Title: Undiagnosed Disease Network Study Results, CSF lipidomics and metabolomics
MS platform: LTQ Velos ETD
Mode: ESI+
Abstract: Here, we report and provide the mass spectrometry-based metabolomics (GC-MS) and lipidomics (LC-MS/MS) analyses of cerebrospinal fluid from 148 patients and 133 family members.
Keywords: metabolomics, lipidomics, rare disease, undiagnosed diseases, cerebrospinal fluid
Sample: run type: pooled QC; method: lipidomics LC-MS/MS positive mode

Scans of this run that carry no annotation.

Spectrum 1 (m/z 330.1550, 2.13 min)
169.0686 8
186.0261 10
238.3022 7
253.1487 9
270.0944 8
270.9816 7
272.1140 8
295.1117 16
312.1963 31
313.0979 100

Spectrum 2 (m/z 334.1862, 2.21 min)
101.0548 13
147.0734 12
187.9557 25
213.1101 13
271.1157 12
288.2475 13
299.1399 23
302.1161 49
316.1729 100
317.1254 99

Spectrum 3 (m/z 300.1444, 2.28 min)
114.0977 8
240.1239 5
254.1201 9
256.1746 4
257.1305 4
268.1812 16
272.1374 12
281.1995 4
282.1488 38
283.1523 100

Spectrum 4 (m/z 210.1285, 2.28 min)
106.0862 28
146.1115 15
147.1150 14
150.0852 20
159.1068 15
177.1173 9
178.1211 10
191.0898 29
192.0958 100
193.1021 50

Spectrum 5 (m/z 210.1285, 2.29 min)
106.0508 1
163.1142 3
164.0722 3
177.1733 2
178.1523 2
191.0563 26
192.0641 100
193.0646 48

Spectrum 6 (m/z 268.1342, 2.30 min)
135.9694 9
192.0876 16
220.0924 18
221.1097 65
222.1205 33
235.0514 9
236.0743 17
248.1542 28
249.1113 100
250.0793 80

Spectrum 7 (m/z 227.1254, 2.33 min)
114.0386 100
153.1128 2
167.1678 2
169.1536 5
171.1816 3
181.0913 3
191.1254 2
195.0799 2
209.1434 18
210.1596 43

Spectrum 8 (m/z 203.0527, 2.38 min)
99.0859 5
100.0342 5
114.0028 5
142.0590 15
142.9890 100
160.1344 8
174.1868 30
175.1332 15
185.0968 25
186.1265 24

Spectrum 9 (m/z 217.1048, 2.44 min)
135.0767 53
153.1698 100
155.1522 28
157.0697 35
173.0276 82
175.1453 21
185.1575 24
188.0038 25
199.2393 41
200.1857 24

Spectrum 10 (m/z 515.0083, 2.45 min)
104.9922 33
186.9955 100
268.9988 49

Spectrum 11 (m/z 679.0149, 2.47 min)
104.9921 11
186.9955 47
268.9987 100
351.0021 1

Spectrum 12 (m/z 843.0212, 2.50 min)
433.0342 1
515.0320 19
597.0519 6
677.8622 4
679.0558 100
760.0027 2
761.0634 37

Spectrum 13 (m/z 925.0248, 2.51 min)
433.0130 1
515.0779 3
596.9629 11
679.0350 9
759.5363 4
761.0057 100
841.4297 2
842.9918 86

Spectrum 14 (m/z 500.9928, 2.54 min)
90.9764 2
104.9922 46
172.9799 13
173.0244 2
186.9956 100
254.9831 12
255.0356 1
268.9988 22

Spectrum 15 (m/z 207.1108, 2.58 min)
121.1314 44
123.0604 14
131.0662 31
133.1714 18
143.0175 41
145.0945 23
147.1705 17
164.1369 20
165.1286 30
189.1813 100

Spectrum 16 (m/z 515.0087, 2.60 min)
104.9922 33
186.9956 100
268.9989 50

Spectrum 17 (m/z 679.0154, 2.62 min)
104.9921 11
186.9956 49
268.9989 100
351.0020 1

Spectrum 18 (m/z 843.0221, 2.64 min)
432.9839 1
514.9756 20
597.0112 5
677.2104 1
678.9530 100
760.2939 5
761.0040 33

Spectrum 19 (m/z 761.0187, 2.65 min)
432.9092 4
514.9188 13
595.3647 2
596.8943 100
678.9152 43

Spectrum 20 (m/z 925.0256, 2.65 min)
515.0395 3
597.0623 10
679.0389 10
760.1017 11
761.0736 100
840.9990 1
842.2640 10
843.0784 78

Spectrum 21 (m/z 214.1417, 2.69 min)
80.9856 13
140.1117 13
150.1537 63
151.1237 100
172.0249 9
181.0604 14
182.0183 8
185.2069 15
186.2216 24
196.2301 72

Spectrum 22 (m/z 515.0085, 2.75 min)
104.9921 33
186.9955 100
268.9987 47

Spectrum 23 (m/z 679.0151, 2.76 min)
104.9921 12
186.9955 50
268.9988 100
351.0042 1

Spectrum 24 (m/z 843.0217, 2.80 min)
514.8944 18
597.0106 6
678.9076 100
759.7011 1
760.9148 38

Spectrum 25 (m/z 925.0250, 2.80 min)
432.9725 1
514.9213 3
597.0217 10
679.0314 7
759.3259 3
760.8922 100
842.3210 17
842.9729 78
883.9146 2

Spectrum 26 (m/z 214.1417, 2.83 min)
140.9546 12
150.1584 58
151.1319 100
158.0548 29
168.1049 18
178.1282 18
181.2018 14
195.1668 23
196.1424 40
197.1707 18

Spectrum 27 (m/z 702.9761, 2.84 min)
128.9536 27
242.9858 2
272.9947 1
292.9601 25
316.9222 2
350.9821 100
383.0081 7

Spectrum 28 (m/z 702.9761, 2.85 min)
350.9322 62
382.9520 100
493.2349 3
538.9553 37
573.4263 2
614.9284 3
620.9567 58
643.1652 3
659.2700 3
685.3887 5

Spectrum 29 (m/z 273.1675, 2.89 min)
114.0663 1
133.0832 17
133.1075 1
273.1677 100

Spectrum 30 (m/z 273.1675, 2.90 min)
114.0935 6
133.0594 100
186.1978 4
191.1898 5
203.0597 11
215.1393 6
231.2222 5
245.2393 6
255.2000 69
256.1637 5

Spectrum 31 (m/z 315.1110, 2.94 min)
187.0782 54
227.1292 13
255.2147 28
268.3369 13
269.2584 51
279.1757 14
283.1231 78
287.2196 16
297.2009 100
298.2357 18

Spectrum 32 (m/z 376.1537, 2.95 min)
157.0725 16
256.0902 59
294.0661 13
300.1125 13
316.2285 15
317.2367 14
341.2621 25
344.2867 12
358.2232 43
359.2201 100

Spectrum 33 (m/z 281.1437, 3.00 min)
204.1876 3
205.1251 17
206.0967 15
220.1149 9
221.0996 17
245.2608 2
248.1486 49
249.1040 100
262.3246 1
263.1601 7

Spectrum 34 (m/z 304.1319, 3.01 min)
229.2373 10
244.2677 10
258.2785 18
261.1806 13
269.2035 10
271.2477 22
272.2310 27
285.2185 53
286.2276 97
287.2051 100

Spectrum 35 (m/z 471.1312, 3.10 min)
222.2539 17
223.1778 20
397.1495 17
411.2043 36
413.1180 25
438.1927 43
439.2416 68
452.4172 32
453.2695 100
454.2777 26

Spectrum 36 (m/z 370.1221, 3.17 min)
156.1414 9
167.0824 5
281.2565 4
294.1688 15
311.2751 38
312.3362 20
322.1485 100
338.0710 37
352.2281 9
353.1809 9

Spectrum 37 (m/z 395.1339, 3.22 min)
185.0046 26
201.0703 18
239.0990 14
243.0818 52
275.1032 25
301.1609 28
319.1077 100
335.2263 16
363.1287 30
377.0970 59

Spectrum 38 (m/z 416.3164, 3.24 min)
339.1489 10
356.1754 21
357.2207 20
358.2268 22
372.2329 9
380.6662 17
381.3381 19
384.2362 10
398.2018 55
399.2141 100

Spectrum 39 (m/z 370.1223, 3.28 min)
150.0121 4
156.1139 8
225.0755 14
294.1011 13
311.2689 13
312.2222 7
322.1512 100
338.0927 38
352.2499 5
353.2623 4

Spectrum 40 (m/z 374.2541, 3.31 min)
86.0611 69
113.1323 27
146.0358 100
294.1084 11
314.1769 10
316.1094 11
338.0662 88
339.2228 21
356.2330 34
357.1188 61

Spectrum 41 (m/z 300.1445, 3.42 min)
86.0891 96
240.2430 18
254.2898 21
256.1764 19
264.1945 38
268.1441 45
272.2876 15
281.1566 12
282.1964 100
283.1777 100

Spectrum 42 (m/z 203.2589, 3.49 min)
143.0655 100
143.9679 5
145.1296 10
147.1345 27
157.0797 15
159.9923 5
161.1321 63
162.0357 13
163.1673 6
175.1715 66

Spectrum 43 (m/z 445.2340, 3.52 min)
121.0641 3
133.0861 5
271.2054 6
278.2205 3
300.1457 6
313.1659 4
316.1857 7
342.2405 13
385.2467 100
428.1327 4

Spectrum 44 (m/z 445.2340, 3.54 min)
271.1634 10
362.9294 7
385.2937 35
387.0812 8
399.0758 7
409.2053 6
427.1625 51
428.3046 100
429.1287 21
436.7710 8

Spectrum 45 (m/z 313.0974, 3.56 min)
183.0638 49
184.1942 23
225.1379 12
243.1330 20
253.2100 16
267.0992 15
271.2060 20
277.0363 13
281.1638 12
295.1573 100

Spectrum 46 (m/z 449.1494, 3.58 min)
147.1168 3
248.9591 1
253.0794 11
260.9925 26
279.0944 2
308.1216 5
337.0239 56
381.3337 1
392.1090 9
393.0853 100

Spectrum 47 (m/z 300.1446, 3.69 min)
132.0572 4
160.0757 7
240.1858 7
255.2848 7
265.1833 7
268.0405 7
272.2384 17
282.2097 43
283.1788 47
300.1440 100

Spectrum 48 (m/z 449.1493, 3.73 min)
128.9544 3
147.1169 5
253.0799 2
260.9927 26
269.1308 4
337.0238 59
353.1857 2
391.0990 2
392.1100 17
393.0841 100

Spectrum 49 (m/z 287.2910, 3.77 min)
104.1337 10
128.1279 12
147.1099 100
201.1591 6
202.1122 6
227.1715 5
229.1584 6
245.2577 7
259.2354 9
269.1703 35

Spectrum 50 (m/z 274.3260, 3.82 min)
116.1008 2
134.1337 100
135.1375 1
256.3157 19
274.3262 22

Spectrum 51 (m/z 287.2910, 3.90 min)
104.0629 11
105.1327 2
128.0443 14
147.1030 100
148.1507 2
201.1113 4
202.1344 5
227.1441 3
259.1793 2
269.2337 11

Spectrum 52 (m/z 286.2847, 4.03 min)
104.0571 11
105.0815 1
128.0963 12
130.1074 1
146.0860 8
147.0882 100
158.1993 2
201.0627 14
268.2926 1

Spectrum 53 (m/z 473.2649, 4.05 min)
360.1778 7
413.1540 7
414.3311 5
415.2202 5
425.4166 56
427.2825 5
455.2375 14
456.2721 5
461.7574 5
467.4417 100

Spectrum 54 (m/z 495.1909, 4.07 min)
195.0560 2
313.1351 2
369.1867 15
383.0502 1
385.1884 1
439.1243 100
439.7574 5
463.1004 1
477.3205 2
495.1957 13

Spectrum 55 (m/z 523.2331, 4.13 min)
395.1111 6
449.3047 8
463.1808 32
465.1664 100
479.5133 6
491.3179 7
504.5256 10
505.3694 34
506.1966 35
517.1462 10

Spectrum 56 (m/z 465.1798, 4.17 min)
331.1065 4
377.0775 3
387.1494 63
387.7696 2
407.1619 2
408.1030 7
409.0803 40
433.1063 100
446.3859 2
447.2501 2

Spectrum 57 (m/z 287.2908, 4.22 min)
104.0793 9
127.9824 12
147.0702 100
177.1803 2
227.1816 3
241.1796 3
243.2283 2
245.2678 4
259.2268 6
269.2318 27

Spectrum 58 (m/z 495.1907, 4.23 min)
195.0423 1
313.1399 2
369.1940 14
383.1068 1
385.1685 1
439.1308 100
439.8294 3
463.1100 1

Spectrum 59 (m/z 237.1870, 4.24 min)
86.0976 100
87.1170 56

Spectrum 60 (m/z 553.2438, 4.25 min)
133.0853 7
209.0808 8
213.2031 5
236.8684 7
313.1201 7
353.0432 5
369.1825 16
410.6776 5
439.1288 44
495.1907 100

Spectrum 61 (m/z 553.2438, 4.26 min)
381.2257 2
423.3723 2
493.1610 9
495.1932 100
505.5583 4
509.2000 2
534.6176 3
535.3335 10
544.9120 8
553.2484 12

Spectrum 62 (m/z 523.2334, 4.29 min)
419.3152 6
435.3858 4
463.1363 29
465.1717 100
479.3482 3
487.1519 3
503.9496 4
505.2592 25
506.2536 5
517.2697 7

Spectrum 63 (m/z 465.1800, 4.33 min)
331.1333 4
377.0533 3
387.1656 65
407.1305 2
408.1436 9
409.1110 43
433.1294 100
433.7328 2
447.2007 1
448.2021 2

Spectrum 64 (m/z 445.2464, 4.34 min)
237.0704 15
357.1465 18
385.2982 37
387.2812 23
389.1152 23
409.2528 13
427.1446 100
428.2759 60
429.0843 50
436.7068 16

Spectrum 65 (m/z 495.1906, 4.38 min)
195.0465 1
313.1162 2
369.2005 13
385.1430 1
439.1036 100
440.0585 1

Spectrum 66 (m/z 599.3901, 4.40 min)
159.0176 6
184.1228 50
216.0657 76
298.1404 100
302.1251 33
385.2207 49
416.1619 20
459.2829 9
467.2989 57
499.2650 74

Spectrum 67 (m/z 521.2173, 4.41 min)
401.2046 36
421.2563 14
444.3159 15
461.1929 36
463.3926 35
465.1331 18
475.2368 14
502.4879 21
503.3529 100
504.3425 45

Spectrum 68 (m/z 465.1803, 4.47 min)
117.0100 5
321.0295 7
331.1308 95
369.1831 16
377.0920 41
387.1935 58
409.1164 14
433.1541 100
447.1705 5
465.1797 16

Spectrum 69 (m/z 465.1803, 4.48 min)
331.1501 5
369.2786 1
377.0826 2
387.1889 67
407.1393 1
408.1424 6
409.1339 27
433.1149 100
433.7645 2

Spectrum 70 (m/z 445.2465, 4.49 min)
325.2759 17
347.1551 17
351.1612 22
385.0772 55
387.2338 35
401.2124 22
426.5173 24
427.3347 100
428.2262 47
429.1197 55

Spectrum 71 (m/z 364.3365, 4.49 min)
163.1171 20
164.1232 64
192.0961 6
192.1182 8
205.1054 48
206.1115 100
207.1176 22
224.1446 60
303.3095 22
304.3158 65

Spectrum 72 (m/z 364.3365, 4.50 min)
205.1470 6
206.1476 9
224.1416 100
225.1406 6
303.3354 12
304.3380 26
331.3922 49
332.3125 98
345.3493 20
346.3590 17

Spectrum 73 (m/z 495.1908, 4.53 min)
195.1236 2
313.1649 2
369.2012 14
383.1129 1
439.1672 100
440.1258 3

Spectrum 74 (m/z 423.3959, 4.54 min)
305.2761 9
335.2887 10
363.2029 19
365.1833 27
367.1683 38
377.1679 9
387.2003 13
395.1809 11
405.2728 100
406.4685 25

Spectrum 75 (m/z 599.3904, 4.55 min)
184.1329 54
216.1076 25
298.1555 100
299.1319 4
302.1236 10
385.2719 19
467.3288 11
499.2783 28
500.2645 4
581.1467 5

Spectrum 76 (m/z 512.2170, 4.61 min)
440.4223 21
452.2537 7
453.3474 5
454.1493 8
469.3782 5
476.3545 5
477.2140 6
494.1424 18
495.3858 100
506.2419 6

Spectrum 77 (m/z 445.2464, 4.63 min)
253.2259 30
297.2155 24
325.1960 22
359.9645 44
385.2156 32
389.1642 20
401.7096 36
427.2094 77
428.0175 45
429.1045 100

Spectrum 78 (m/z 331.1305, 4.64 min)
83.0278 11
120.0487 5
175.0011 82
181.0117 9
227.1423 10
231.0580 45
275.0447 100
303.1633 5
312.2120 5
313.2002 21

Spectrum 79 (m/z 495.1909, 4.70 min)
165.0313 10
181.0263 9
195.0420 100
245.0941 8
283.1098 5
313.1204 13
369.1835 25
383.0664 5
439.1284 72
495.1897 38

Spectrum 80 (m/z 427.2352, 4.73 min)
185.1136 55
203.1450 21
269.1980 37
295.2393 20
297.1709 27
315.2144 69
367.2621 29
369.3291 19
409.2832 100
410.3674 42

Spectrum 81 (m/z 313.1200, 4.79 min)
83.0520 60
138.1048 8
174.9858 28
227.0127 9
231.0782 4
253.1944 4
257.0369 100
267.0482 4
271.0760 4
295.1473 12

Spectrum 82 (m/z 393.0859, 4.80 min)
136.0759 3
151.0157 2
163.0157 5
165.0548 2
175.0155 2
182.0813 4
183.0847 1
239.0470 4
337.0242 100
393.0868 94

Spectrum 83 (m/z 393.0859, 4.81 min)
136.0619 1
165.0220 1
182.0410 17
183.0558 3
337.0142 100
346.3208 1
347.2939 2
374.3073 3
375.2242 5
393.0852 15

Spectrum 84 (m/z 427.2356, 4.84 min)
185.1174 42
269.2379 49
297.2710 43
315.3141 64
339.2117 16
367.0698 14
383.1429 13
408.1317 17
409.2625 100
410.3622 51

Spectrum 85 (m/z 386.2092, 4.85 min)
130.1010 4
313.0721 2
314.2458 7
326.3049 6
341.1829 4
342.3455 3
344.2190 2
351.2233 4
368.3511 22
369.1858 100

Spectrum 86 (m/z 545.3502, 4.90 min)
357.2862 29
485.1794 58
487.2944 52
489.1991 33
501.3363 23
509.1505 38
526.7466 29
527.3657 100
528.1983 24
536.8237 23

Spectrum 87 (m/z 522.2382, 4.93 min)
449.1571 100
462.2740 8
464.2538 18
466.2218 7
469.4640 17
470.4501 7
503.7348 9
504.4818 20
505.2190 38
516.2534 27

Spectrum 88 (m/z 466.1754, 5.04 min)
104.1356 11
184.0961 19
448.3531 67
449.1448 100
449.9953 2

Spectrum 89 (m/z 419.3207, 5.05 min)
133.0842 4
162.1107 21
163.1169 43
177.1175 3
190.0835 6
191.0898 86
192.0958 100
209.1224 54
372.3093 3
373.3155 6

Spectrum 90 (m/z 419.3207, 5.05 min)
163.1421 6
191.1014 15
192.1029 13
208.1500 10
209.1436 100
372.3533 8
373.3287 11
387.3151 8
400.3423 18
401.3352 28

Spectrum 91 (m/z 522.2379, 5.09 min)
449.1090 100
450.4942 2
459.2611 2
462.1904 4
463.2505 3
464.3062 2
466.1369 14
470.0882 2
504.3675 14
505.1887 47

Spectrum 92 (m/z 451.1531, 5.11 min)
156.0813 2
331.2057 2
338.0106 1
339.0334 1
387.2045 29
393.1724 10
394.1516 39
395.1038 100
410.1505 1
433.1741 28

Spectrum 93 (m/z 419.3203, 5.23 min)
133.0841 5
134.0904 4
162.1106 23
163.1168 45
190.0836 6
191.0897 88
192.0957 100
209.1223 64
372.3091 4
373.3155 8

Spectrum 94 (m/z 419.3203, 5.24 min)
163.1763 5
191.1171 16
192.1227 13
208.2341 12
209.1283 100
372.3617 7
373.3263 10
387.3376 7
400.3879 18
401.3259 26

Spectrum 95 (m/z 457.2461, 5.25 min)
156.1326 77
157.1416 16
325.2217 19
397.1227 40
398.3040 18
399.1141 16
413.2814 31
421.1771 15
439.1224 100
440.2167 17

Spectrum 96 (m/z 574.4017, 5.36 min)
417.1706 7
487.3365 8
497.2539 29
514.1918 21
516.3423 15
529.7084 8
539.1944 30
556.3375 41
557.3662 100
565.7964 13

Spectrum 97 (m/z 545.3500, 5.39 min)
197.1366 48
355.2978 61
387.1169 33
451.3395 34
455.2145 52
458.1751 40
469.2332 54
513.1806 47
527.2697 100
527.8809 36

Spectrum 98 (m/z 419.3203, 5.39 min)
133.0842 4
162.1108 22
163.1170 43
190.0837 6
191.0899 86
192.0959 100
208.1164 4
209.1225 63
372.3095 4
373.3158 8

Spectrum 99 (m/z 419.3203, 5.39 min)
162.1614 3
163.1193 6
191.1046 16
192.0862 13
208.2037 13
209.1198 100
372.3077 7
373.3081 10
400.3491 18
401.2956 27

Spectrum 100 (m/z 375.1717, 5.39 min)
263.0473 48
319.1099 100
375.1730 59
